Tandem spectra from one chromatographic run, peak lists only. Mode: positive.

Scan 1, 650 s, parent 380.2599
# vs (over 50%)
380.260
# m (5 to 20%)
167.068 / 208.115 / 274.208 / 316.978 / 352.228 / 364.277
# w (up to 5%)
99.044 / 112.022 / 123.084 / 125.055 / 159.011 / 175.886 / 180.081 / 196.119 / 213.166 / 291.212 / 327.183 / 334.214 / 340.744 / 360.290 / 367.233

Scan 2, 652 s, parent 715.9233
# vs (over 50%)
126.053 / 204.084
# s (20 to 50%)
144.063 / 184.071 / 186.074 / 264.263 / 407.168 / 520.509
# m (5 to 20%)
98.060 / 138.052 / 168.064 / 181.124 / 264.225 / 265.265 / 283.280 / 408.325 / 503.502 / 521.507 / 539.532 / 712.506 / 713.483 / 714.359

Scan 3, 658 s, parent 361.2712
# vs (over 50%)
361.272
# m (5 to 20%)
111.082 / 111.111 / 168.956 / 214.125 / 220.025 / 309.819 / 314.219 / 340.022 / 341.233 / 345.211 / 347.317
# w (up to 5%)
117.960 / 144.977 / 190.999 / 249.246 / 270.143 / 274.096 / 319.922 / 329.006 / 359.229

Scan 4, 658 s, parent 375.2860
# vs (over 50%)
375.287
# m (5 to 20%)
167.086 / 315.233 / 339.150
# w (up to 5%)
81.069 / 84.080 / 93.064 / 106.063 / 147.114 / 169.146 / 200.137 / 203.084 / 229.153 / 239.072 / 244.139 / 282.078 / 298.048 / 309.111 / 356.258 / 357.253 / 373.164 / 373.272

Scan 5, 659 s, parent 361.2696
# vs (over 50%)
361.269
# m (5 to 20%)
86.104 / 97.101 / 139.111 / 166.060 / 166.996 / 299.077 / 305.212 / 306.682 / 319.659 / 340.190 / 353.831 / 359.238
# w (up to 5%)
105.001 / 184.074 / 273.033 / 277.134 / 287.958 / 291.155 / 325.202 / 342.303

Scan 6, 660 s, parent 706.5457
# vs (over 50%)
184.071
# s (20 to 50%)
544.497
# m (5 to 20%)
265.248 / 282.280 / 526.481 / 527.486 / 545.496 / 703.581 / 704.524 / 704.570
# w (up to 5%)
185.077 / 268.264 / 283.279 / 300.295 / 379.916 / 495.266 / 508.479 / 544.422 / 551.329 / 563.515 / 564.516 / 607.410

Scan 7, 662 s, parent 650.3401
# vs (over 50%)
264.264 / 650.335
# s (20 to 50%)
144.063 / 186.072 / 204.083 / 278.996 / 366.134 / 647.434 / 648.443
# m (5 to 20%)
138.054 / 147.078 / 159.990 / 168.061 / 211.027 / 260.002 / 261.996 / 265.272 / 278.022 / 381.030 / 422.058 / 424.054 / 647.493

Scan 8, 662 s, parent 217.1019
# vs (over 50%)
217.104
# s (20 to 50%)
151.938
# m (5 to 20%)
90.980 / 139.982 / 145.071 / 172.130 / 173.077 / 174.948 / 192.962 / 201.076

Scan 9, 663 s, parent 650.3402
# vs (over 50%)
204.084 / 366.135 / 650.339
# s (20 to 50%)
138.053 / 144.063 / 186.074 / 264.265 / 278.996 / 381.029
# m (5 to 20%)
126.053 / 218.978 / 265.270 / 280.001 / 280.991 / 297.010 / 367.128 / 368.144 / 518.492 / 576.259 / 642.342 / 648.442 / 648.840

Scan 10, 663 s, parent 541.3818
# vs (over 50%)
541.385
# s (20 to 50%)
300.287 / 539.354
# m (5 to 20%)
154.091 / 234.119 / 252.262 / 264.266 / 270.286 / 282.275 / 283.281 / 284.287 / 301.291 / 348.220 / 523.388 / 538.347 / 538.413
# w (up to 5%)
126.054 / 182.089 / 232.964 / 357.284 / 522.405 / 539.288

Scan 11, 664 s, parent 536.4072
# vs (over 50%)
364.389 / 536.401
# s (20 to 50%)
283.287 / 300.284 / 533.370 / 534.380
# m (5 to 20%)
191.145 / 201.039 / 212.132 / 275.133 / 282.277 / 290.179 / 300.938 / 318.225 / 330.181 / 337.372 / 347.252 / 349.134 / 383.428 / 462.364 / 470.167 / 494.953

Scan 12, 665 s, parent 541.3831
# vs (over 50%)
541.382
# s (20 to 50%)
300.288 / 539.369
# m (5 to 20%)
184.067 / 204.144 / 282.276 / 284.292 / 301.293 / 521.410 / 524.392 / 525.394 / 538.412
# w (up to 5%)
116.075 / 149.127 / 170.916 / 193.158 / 235.158 / 262.146 / 283.175 / 298.096 / 347.255 / 539.435

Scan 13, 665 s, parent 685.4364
# vs (over 50%)
685.434
# m (5 to 20%)
165.127 / 373.279 / 661.158 / 665.467 / 683.489
# w (up to 5%)
105.064 / 141.127 / 184.067 / 187.141 / 197.128 / 209.107 / 232.146 / 264.171 / 270.005 / 279.235 / 283.289 / 314.263 / 388.243 / 619.500 / 641.201 / 682.513

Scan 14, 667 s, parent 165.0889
# vs (over 50%)
165.091
# s (20 to 50%)
120.080 / 124.084
# m (5 to 20%)
119.971 / 121.080 / 122.072 / 123.073 / 124.049 / 148.086
# w (up to 5%)
107.044 / 137.095

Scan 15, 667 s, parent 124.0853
# vs (over 50%)
124.085
# w (up to 5%)
116.962

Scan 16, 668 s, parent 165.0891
# vs (over 50%)
165.092
# m (5 to 20%)
84.043 / 119.077 / 124.081 / 137.096 / 147.086 / 149.081

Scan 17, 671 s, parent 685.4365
# vs (over 50%)
685.435
# m (5 to 20%)
184.071 / 683.478
# w (up to 5%)
175.139 / 189.152 / 229.224 / 258.194 / 277.286 / 282.276 / 283.110 / 339.165 / 368.325 / 373.267 / 474.459 / 534.817 / 541.238 / 548.547 / 642.461 / 664.418 / 665.464 / 682.473 / 683.416

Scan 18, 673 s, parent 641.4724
# vs (over 50%)
641.480
# m (5 to 20%)
97.065 / 114.064 / 124.117 / 149.094 / 169.134 / 171.134 / 175.147 / 187.152 / 243.211 / 330.247 / 339.240 / 607.480 / 623.459 / 626.502 / 638.424 / 638.475 / 638.539 / 639.465
# w (up to 5%)
205.118 / 279.235 / 385.355

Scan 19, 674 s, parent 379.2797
# vs (over 50%)
377.263 / 379.280
# w (up to 5%)
81.068 / 107.082 / 132.080 / 133.100 / 136.072 / 155.012 / 156.129 / 173.133 / 179.034 / 187.182 / 188.149 / 193.197 / 203.073 / 219.027 / 233.156 / 239.229 / 268.271 / 319.141 / 337.303 / 377.206

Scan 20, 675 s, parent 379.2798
# vs (over 50%)
377.264 / 379.280
# m (5 to 20%)
337.305 / 377.204 / 377.311
# w (up to 5%)
86.096 / 107.082 / 112.060 / 121.102 / 137.134 / 147.118 / 209.149 / 249.067 / 249.103 / 306.268 / 319.860 / 325.216 / 335.807 / 338.301 / 339.055 / 344.277 / 359.106

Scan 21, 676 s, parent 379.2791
# vs (over 50%)
377.265 / 379.278
# m (5 to 20%)
337.307
# w (up to 5%)
106.065 / 135.114 / 146.058 / 149.852 / 164.141 / 173.007 / 178.124 / 189.003 / 189.161 / 191.025 / 218.056 / 222.131 / 317.179 / 338.284 / 338.309 / 339.299 / 349.292 / 377.088 / 377.151

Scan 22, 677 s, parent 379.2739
# vs (over 50%)
377.264
# m (5 to 20%)
337.303
# w (up to 5%)
98.979 / 121.098 / 126.039 / 156.958 / 174.991 / 179.144 / 221.193 / 223.084 / 227.202 / 249.145 / 274.108 / 279.151 / 333.279 / 334.301 / 359.204 / 376.779 / 377.104 / 377.160 / 377.223

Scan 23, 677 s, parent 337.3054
# vs (over 50%)
337.307
# s (20 to 50%)
247.209
# m (5 to 20%)
163.147 / 165.157 / 170.983 / 181.157 / 198.049 / 206.185 / 238.064 / 249.137 / 274.135 / 275.270 / 286.166 / 294.142 / 317.248 / 317.287 / 321.306 / 335.207 / 335.254

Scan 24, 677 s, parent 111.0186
# vs (over 50%)
97.010
# s (20 to 50%)
88.004 / 106.014
# m (5 to 20%)
98.005 / 101.010 / 105.991 / 109.021
# w (up to 5%)
108.878 / 111.019

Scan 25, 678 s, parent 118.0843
# vs (over 50%)
118.085
# m (5 to 20%)
76.937

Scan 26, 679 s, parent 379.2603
# vs (over 50%)
379.265
# s (20 to 50%)
377.263 / 377.300
# m (5 to 20%)
101.059 / 131.000 / 145.097 / 150.979 / 161.940 / 183.110 / 205.036 / 227.197 / 228.059 / 249.107 / 278.012 / 295.858 / 309.127 / 334.809 / 377.169 / 377.203
# w (up to 5%)
336.235 / 339.184 / 357.196

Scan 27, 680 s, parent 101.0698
# vs (over 50%)
101.071
# m (5 to 20%)
97.999

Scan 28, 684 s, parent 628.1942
# vs (over 50%)
223.059 / 371.100
# s (20 to 50%)
225.038 / 281.047 / 299.056 / 355.071 / 357.062 / 372.094 / 445.124
# m (5 to 20%)
209.031 / 226.042 / 265.020 / 266.994 / 267.998 / 283.032 / 285.005 / 301.057 / 356.069 / 373.101 / 429.083 / 625.471 / 626.450

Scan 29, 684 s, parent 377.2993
# vs (over 50%)
377.301
# m (5 to 20%)
116.982 / 319.229 / 358.358 / 375.215
# w (up to 5%)
143.033 / 211.143 / 215.171 / 251.045 / 271.038 / 291.228 / 321.266 / 324.347 / 342.200 / 357.976 / 364.272 / 375.157 / 375.250 / 375.277

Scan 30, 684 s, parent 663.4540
# vs (over 50%)
663.457
# s (20 to 50%)
439.202 / 495.264 / 551.326 / 607.383 / 660.483 / 661.495
# m (5 to 20%)
184.075 / 307.106 / 327.076 / 357.242 / 383.138 / 413.276 / 440.200 / 496.269 / 524.223 / 530.418 / 552.325 / 578.824 / 607.347 / 608.391 / 625.511

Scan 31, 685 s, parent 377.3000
# vs (over 50%)
377.299
# m (5 to 20%)
184.070 / 276.920 / 295.198 / 321.122 / 375.292
# w (up to 5%)
141.075 / 237.110

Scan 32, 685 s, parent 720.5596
# vs (over 50%)
184.072 / 540.502 / 558.510 / 559.510 / 685.434
# s (20 to 50%)
268.261 / 282.278 / 541.505 / 717.507 / 718.550
# m (5 to 20%)
250.252 / 264.268 / 278.184 / 327.074 / 522.487 / 560.510 / 603.499 / 663.450 / 664.451 / 717.445 / 717.601 / 718.505

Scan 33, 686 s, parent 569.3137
# vs (over 50%)
204.083 / 282.274 / 566.544 / 567.552 / 569.317
# s (20 to 50%)
138.048 / 144.064 / 168.059 / 186.072 / 264.265 / 278.999 / 280.993 / 300.285 / 310.303 / 381.030 / 560.311 / 566.447 / 567.401 / 567.453
# m (5 to 20%)
104.103 / 279.305 / 305.021

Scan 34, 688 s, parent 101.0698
# vs (over 50%)
101.070
# m (5 to 20%)
98.004

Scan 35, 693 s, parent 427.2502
# vs (over 50%)
427.249
# m (5 to 20%)
164.983 / 178.999 / 181.978 / 194.995 / 196.987 / 197.011 / 210.985 / 213.005 / 214.009 / 229.000 / 247.011 / 265.072 / 347.156 / 425.229 / 425.289
# w (up to 5%)
83.084 / 195.994 / 214.985 / 268.228 / 279.095 / 359.679

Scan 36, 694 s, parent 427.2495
# vs (over 50%)
427.251
# s (20 to 50%)
179.000 / 194.993 / 197.010
# m (5 to 20%)
164.981 / 180.978 / 198.992 / 210.990 / 213.005 / 214.007 / 214.985 / 228.997 / 230.979 / 247.063 / 263.060 / 265.072 / 281.072 / 282.195 / 347.153
# w (up to 5%)
95.084 / 180.000 / 198.011

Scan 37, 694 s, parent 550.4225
# vs (over 50%)
550.424
# s (20 to 50%)
378.407
# m (5 to 20%)
97.102 / 155.008 / 184.083 / 253.214 / 379.407 / 396.421 / 529.421 / 531.438 / 532.396 / 532.439 / 534.399 / 548.429
# w (up to 5%)
149.124 / 175.145 / 222.057 / 379.242 / 413.274 / 491.247 / 547.347 / 547.406

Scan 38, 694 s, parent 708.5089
# vs (over 50%)
184.072 / 663.452 / 708.512
# s (20 to 50%)
439.199 / 495.264 / 551.327 / 607.393 / 664.458 / 706.532
# m (5 to 20%)
327.076 / 383.142 / 440.204 / 496.269 / 497.275 / 552.337 / 608.390 / 705.479 / 705.562
# w (up to 5%)
363.173 / 529.429 / 663.385 / 665.462

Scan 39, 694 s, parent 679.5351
# vs (over 50%)
538.520 / 663.457 / 679.540
# s (20 to 50%)
184.072 / 439.202 / 495.263 / 539.517 / 664.463 / 676.516
# m (5 to 20%)
327.081 / 383.139 / 440.208 / 496.266 / 536.518 / 551.248 / 551.328 / 552.331 / 607.393 / 608.396 / 663.397 / 677.410 / 677.527

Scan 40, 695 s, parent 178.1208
# vs (over 50%)
178.118
# m (5 to 20%)
107.054 / 135.115 / 135.931 / 147.043 / 153.934 / 154.936 / 160.965 / 163.131 / 173.946

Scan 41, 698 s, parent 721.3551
# vs (over 50%)
685.435 / 721.357
# m (5 to 20%)
184.073 / 495.259 / 663.455 / 686.443 / 719.554
# w (up to 5%)
119.084 / 264.265 / 265.172 / 327.076 / 342.178 / 359.259 / 439.199 / 551.326 / 607.388 / 664.451 / 685.303 / 687.449 / 718.432 / 718.483 / 718.528

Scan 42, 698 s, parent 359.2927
# vs (over 50%)
359.296
# s (20 to 50%)
147.114 / 161.130 / 313.256
# m (5 to 20%)
109.100 / 121.088 / 133.102 / 135.115 / 137.132 / 139.112 / 144.951 / 150.131 / 156.988 / 159.116 / 175.145 / 199.030 / 213.165 / 242.223 / 266.991 / 284.998 / 325.201 / 353.177

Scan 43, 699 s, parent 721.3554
# vs (over 50%)
685.435
# m (5 to 20%)
184.074 / 495.265 / 551.332 / 607.395 / 663.457 / 664.459 / 686.430 / 719.548 / 721.358
# w (up to 5%)
185.072 / 383.143 / 413.263 / 439.203 / 440.202 / 496.263 / 540.480 / 552.330 / 608.386 / 685.307 / 718.522 / 719.491

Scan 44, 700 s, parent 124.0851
# vs (over 50%)
124.086
# w (up to 5%)
107.057

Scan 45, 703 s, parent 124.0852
# vs (over 50%)
124.085
# s (20 to 50%)
124.037
# m (5 to 20%)
123.090
# w (up to 5%)
123.056 / 123.116

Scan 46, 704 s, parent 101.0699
# vs (over 50%)
101.072
# m (5 to 20%)
89.002 / 98.970

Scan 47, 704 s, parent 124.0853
# vs (over 50%)
124.085
# s (20 to 50%)
123.090 / 124.038
# w (up to 5%)
123.049 / 123.964

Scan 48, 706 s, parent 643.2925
# vs (over 50%)
641.482 / 643.295
# m (5 to 20%)
97.104 / 121.061 / 133.068 / 215.108 / 235.057 / 258.117 / 265.278 / 293.220 / 302.230 / 346.247 / 423.303 / 429.386 / 485.430 / 497.273 / 525.453 / 587.514 / 627.490 / 639.450 / 640.464 / 640.905

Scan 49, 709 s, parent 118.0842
# vs (over 50%)
118.084
# m (5 to 20%)
104.939

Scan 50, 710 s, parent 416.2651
# vs (over 50%)
395.749 / 396.257 / 396.756 / 404.757
# s (20 to 50%)
127.037 / 405.260 / 405.752
# m (5 to 20%)
85.022 / 97.030 / 99.041 / 207.997 / 236.992 / 249.031 / 276.038 / 300.285 / 356.199 / 397.258 / 397.758 / 398.243 / 403.277 / 406.258 / 406.756

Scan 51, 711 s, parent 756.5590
# vs (over 50%)
184.071 / 756.560
# w (up to 5%)
86.093 / 124.997 / 185.072 / 414.207 / 502.332 / 753.032 / 753.547 / 754.539

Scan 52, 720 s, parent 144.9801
# vs (over 50%)
121.966 / 144.982
# m (5 to 20%)
84.074 / 98.949 / 104.040 / 117.978 / 118.061 / 119.013 / 119.971 / 121.943 / 123.962 / 131.956
# w (up to 5%)
85.037

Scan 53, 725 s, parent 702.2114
# vs (over 50%)
184.071 / 223.060 / 299.060 / 355.069 / 371.097 / 429.087 / 445.114
# s (20 to 50%)
207.029 / 225.041 / 281.053 / 285.010 / 300.060 / 356.066 / 359.024 / 372.097 / 373.098 / 446.123 / 699.471 / 699.509
# m (5 to 20%)
286.004 / 301.051 / 357.065

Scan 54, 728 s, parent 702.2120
# vs (over 50%)
184.072 / 699.521
# s (20 to 50%)
299.063 / 355.070 / 371.103 / 429.087 / 445.113 / 700.464 / 700.543
# m (5 to 20%)
223.054 / 224.059 / 225.043 / 281.055 / 286.009 / 297.076 / 298.090 / 356.063 / 357.064 / 372.096 / 446.119 / 698.457 / 698.952

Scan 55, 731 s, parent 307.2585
# vs (over 50%)
307.260
# m (5 to 20%)
90.973 / 116.971 / 119.087 / 147.072 / 153.128 / 173.129 / 243.858 / 267.118 / 291.189 / 305.088 / 305.302
# w (up to 5%)
175.110 / 243.189

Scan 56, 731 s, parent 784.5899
# vs (over 50%)
184.070
# s (20 to 50%)
784.583
# m (5 to 20%)
124.998 / 647.505 / 782.585
# w (up to 5%)
185.076 / 185.124 / 186.079 / 253.224 / 257.190 / 363.289 / 407.211 / 455.140 / 483.186 / 604.584 / 620.437 / 646.411 / 648.516 / 683.451 / 751.562 / 766.524 / 781.555

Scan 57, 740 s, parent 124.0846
# vs (over 50%)
124.086
# s (20 to 50%)
124.038
# m (5 to 20%)
123.053

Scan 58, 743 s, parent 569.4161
# vs (over 50%)
569.417
# m (5 to 20%)
191.099 / 262.149 / 300.290 / 567.396
# w (up to 5%)
80.027 / 181.101 / 189.124 / 225.228 / 264.207 / 264.272 / 266.288 / 290.183 / 318.311 / 342.294 / 403.085 / 531.549 / 537.501 / 549.561 / 554.515 / 567.439 / 567.560

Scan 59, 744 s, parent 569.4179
# vs (over 50%)
569.416
# m (5 to 20%)
191.104 / 234.159 / 262.153 / 290.179
# w (up to 5%)
137.059 / 196.078 / 220.111 / 228.154 / 263.155 / 270.278 / 281.268 / 282.278 / 284.298 / 310.309 / 314.332 / 330.251 / 554.504 / 566.425 / 566.549 / 567.418 / 567.559

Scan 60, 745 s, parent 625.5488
# vs (over 50%)
625.553
# s (20 to 50%)
115.084 / 366.307 / 623.460
# m (5 to 20%)
157.094 / 159.075 / 279.229 / 346.247 / 347.309 / 365.312 / 383.324 / 384.328
# w (up to 5%)
116.072 / 223.161 / 251.231 / 257.221 / 345.234 / 348.258 / 357.307 / 607.396 / 607.471 / 622.489

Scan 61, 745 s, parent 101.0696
# vs (over 50%)
101.069
# m (5 to 20%)
89.000

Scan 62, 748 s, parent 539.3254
# vs (over 50%)
497.276 / 539.326
# s (20 to 50%)
264.266
# m (5 to 20%)
282.275 / 441.210 / 498.285 / 499.266 / 522.492 / 523.495 / 537.339 / 537.512
# w (up to 5%)
154.994 / 238.279 / 252.275 / 257.213 / 258.159 / 262.248 / 281.296 / 299.310 / 421.236 / 473.473 / 536.509

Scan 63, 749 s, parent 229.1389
# vs (over 50%)
229.141
# m (5 to 20%)
119.975 / 142.990 / 146.062 / 149.072 / 163.957 / 172.079 / 175.985 / 184.860 / 186.981
# w (up to 5%)
118.966 / 174.997

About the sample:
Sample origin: Mus musculus
Instrument: maXis
Study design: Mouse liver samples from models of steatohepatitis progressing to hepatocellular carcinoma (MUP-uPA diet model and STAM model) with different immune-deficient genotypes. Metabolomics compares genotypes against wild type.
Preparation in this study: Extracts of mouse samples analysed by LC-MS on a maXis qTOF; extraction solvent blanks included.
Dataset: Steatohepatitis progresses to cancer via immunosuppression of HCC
